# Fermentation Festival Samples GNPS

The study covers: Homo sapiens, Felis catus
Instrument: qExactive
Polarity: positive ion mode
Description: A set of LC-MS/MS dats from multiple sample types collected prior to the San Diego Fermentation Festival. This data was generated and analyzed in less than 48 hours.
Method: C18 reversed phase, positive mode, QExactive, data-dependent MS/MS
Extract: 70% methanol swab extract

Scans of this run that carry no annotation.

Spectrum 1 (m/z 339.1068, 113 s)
119.0494 876
147.0439 10000

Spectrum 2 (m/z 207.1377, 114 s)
105.0701 648
107.0857 1763
109.0651 332
119.0856 784
121.1013 674
123.0805 2102
123.1167 467
131.0856 419
133.1013 458
137.0960 431
147.0807 463
147.1166 997
149.0960 10000
161.0593 322
161.0957 632
161.1320 807
165.1272 1273
189.0909 309
189.1272 1168
207.1377 7832

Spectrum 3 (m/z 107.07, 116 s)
105.0701 10000

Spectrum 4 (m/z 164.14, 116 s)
116.9664 1694
117.9663 2583
139.9820 3052
140.9819 10000

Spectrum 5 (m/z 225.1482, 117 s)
105.0699 1553
107.0858 3702
109.0648 2357
109.1012 1776
111.0807 2069
119.0856 3945
121.0650 1166
121.1012 4938
123.0805 8257
125.0598 1099
125.0962 3147
131.0857 984
133.1011 1170
135.0801 1551
137.0960 2952
139.0752 3840
139.1121 1574
141.0908 1166
143.1068 1553
145.1011 1073
147.0804 1670
147.1167 3327
149.0960 8263
151.1122 931
161.0961 2195
161.1323 3876
165.0908 1530
165.1272 4551
167.1066 3029
179.1062 1755
179.1423 2264
189.0909 1417
189.1275 2687
207.1018 1714
207.1376 10000
225.1454 2430

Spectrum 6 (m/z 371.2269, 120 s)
133.0858 8091
177.1121 737
268.9793 1476
285.0090 10000
299.0615 933
303.0209 652
355.0699 1437

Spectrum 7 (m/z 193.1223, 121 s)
105.0701 7168
107.0856 2800
107.9603 450
109.0653 874
109.1017 1490
118.9631 466
119.0490 457
119.0858 2834
121.0651 745
123.0807 803
123.1167 768
131.0859 553
133.0650 3621
133.1012 10000
135.0806 5303
135.1167 731
137.0963 627
141.9789 1886
142.0775 717
147.0307 825
147.0804 2607
147.1166 6338
149.0232 1820
149.0956 621
151.0753 846
151.1117 1923
157.1017 2629
161.0594 4949
165.0908 587
165.1276 2477
169.9733 4004
175.0755 1573
175.1116 5151
175.1478 883
178.0256 470
193.1221 7539

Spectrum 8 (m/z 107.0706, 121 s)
105.0445 717
105.0702 10000

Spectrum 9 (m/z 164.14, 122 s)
102.1000 973
107.0705 989
108.0737 1080
116.9663 1312
117.9662 1934
139.9820 3313
140.9819 10000

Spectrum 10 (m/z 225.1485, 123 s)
101.0603 760
105.0701 1542
107.0857 2814
109.0650 2004
109.1014 1158
111.0807 2059
119.0857 3264
121.0649 1101
121.1013 3876
123.0805 6159
123.1169 1098
125.0961 2343
127.0753 1108
131.0856 893
133.1012 1142
135.0802 1084
137.0960 2449
139.0752 3964
141.0909 883
143.1070 1278
145.1010 829
147.0806 1124
147.1167 2054
149.0961 5363
161.0956 1534
161.1323 2661
165.0906 1146
165.1273 2749
167.1065 2707
179.1059 1666
179.1427 2094
189.0913 1535
189.1269 2381
207.1033 1613
207.1377 10000
225.1479 1837

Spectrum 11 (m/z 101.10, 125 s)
100.9913 1903
101.0602 10000
101.0793 4954

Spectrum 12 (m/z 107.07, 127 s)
105.0703 10000
